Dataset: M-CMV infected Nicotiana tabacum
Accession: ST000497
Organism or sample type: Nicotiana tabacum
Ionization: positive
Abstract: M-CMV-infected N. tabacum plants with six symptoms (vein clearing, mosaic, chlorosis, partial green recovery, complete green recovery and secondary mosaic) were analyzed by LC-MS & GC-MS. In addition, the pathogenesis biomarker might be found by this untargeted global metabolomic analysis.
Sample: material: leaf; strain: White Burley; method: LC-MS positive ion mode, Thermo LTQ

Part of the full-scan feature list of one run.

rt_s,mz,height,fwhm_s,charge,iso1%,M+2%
152,470.4,4.5e4,2,1,27,-
152,201.0,4.0e4,4,-,-,-
152,370.1,3.2e4,2,-,-,-
152,355.2,2.8e4,2,-,-,-
152,372.1,2.1e4,2,-,-,-
152,281.2,2.0e4,5,-,-,-
152,371.2,1.7e4,3,-,-,-
152,258.3,1.5e4,3,-,-,-
152,356.2,1.5e4,2,-,-,-
152,285.2,1.4e4,2,-,-,-
152,296.0,1.4e4,14,-,-,-
152,315.3,1.1e4,4,-,-,-
152,377.3,9.6e3,2,-,-,-
153,195.2,3.3e4,7,-,-,-
153,413.3,1.9e4,3,-,-,-
153,314.3,9.3e3,3,-,-,-
153,540.5,1.4e4,7,1,27,-
153,578.5,9.9e3,3,-,-,-
154,323.2,3.5e4,2,-,-,-
154,290.8,3.1e4,4,-,-,-
154,85.0,2.3e4,25,-,-,-
154,668.1,1.1e4,3,-,-,-
154,354.3,8.7e3,4,-,-,-
154,232.1,2.5e4,2,-,-,-
154,303.6,2.3e4,3,-,-,-
154,317.4,1.2e4,5,-,-,-
155,470.4,4.0e4,2,1,27,-
155,357.3,1.3e4,7,-,-,-
155,484.0,2.7e4,8,-,-,-
156,381.3,1.7e4,3,-,-,-
156,355.1,4.1e4,2,1,22,-
156,472.4,3.6e4,2,1,30,13
156,234.1,2.1e4,14,-,-,-
156,143.1,1.8e4,31,-,-,-
156,484.6,1.7e4,5,-,-,-
156,365.2,1.6e4,4,-,-,-
156,377.3,1.3e4,2,-,-,-
156,235.1,1.3e4,7,-,-,-
156,369.5,1.3e4,3,-,-,-
156,325.0,1.2e4,2,-,-,-
